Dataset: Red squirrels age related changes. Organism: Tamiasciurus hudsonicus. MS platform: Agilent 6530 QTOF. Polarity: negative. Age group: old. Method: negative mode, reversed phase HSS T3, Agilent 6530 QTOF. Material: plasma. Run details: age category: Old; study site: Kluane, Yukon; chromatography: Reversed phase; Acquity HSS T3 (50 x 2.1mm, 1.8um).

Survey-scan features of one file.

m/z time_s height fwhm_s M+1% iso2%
183.856 1628 2.0e3 114 - -
887.566 1628 1.9e3 52 - -
845.674 1629 2.1e3 9 - -
230.872 1633 2.4e3 7 - -
928.527 1634 1.7e3 40 45 -
927.522 1636 3.0e3 44 - -
102.934 1644 2.7e3 5 - -
886.638 1645 2.1e3 12 - -
752.551 1654 4.3e3 8 63 21
656.576 1654 2.3e3 7 55 53
198.929 1663 1.8e3 8 - -
778.565 1666 2.9e3 7 62 26
230.871 1667 3.2e3 149 - -
102.943 1670 3.2e3 36 - -
864.570 1670 2.3e3 75 - -
284.878 1671 2.6e3 128 33 -
860.684 1677 1.7e3 12 39 -
835.535 1679 2.8e3 45 57 -
859.682 1679 2.7e3 11 - -
164.924 1681 2.0e3 38 - -
218.958 1695 1.6e3 125 - -
101.025 1704 2.6e3 10 - -
101.025 1710 2.6e3 5 - -
766.565 1710 2.5e3 9 - -
102.946 1711 2.9e3 11 - -
102.944 1720 2.6e3 5 - -
910.554 1722 1.7e3 24 - -
909.550 1725 3.3e3 23 - -
810.529 1730 3.3e3 15 54 20
101.025 1731 2.6e3 5 - -
955.545 1740 1.8e3 56 - -
164.923 1745 1.9e3 18 - -
102.944 1747 2.8e3 25 - -
230.872 1760 1.7e3 11 - -
164.921 1760 1.9e3 5 - -
102.945 1761 2.8e3 16 - -
164.924 1773 1.9e3 10 - -
684.606 1773 1.6e3 9 56 -
780.581 1774 2.8e3 10 71 25
164.922 1780 1.9e3 16 - -
102.944 1787 2.8e3 30 - -
164.925 1795 1.9e3 6 - -
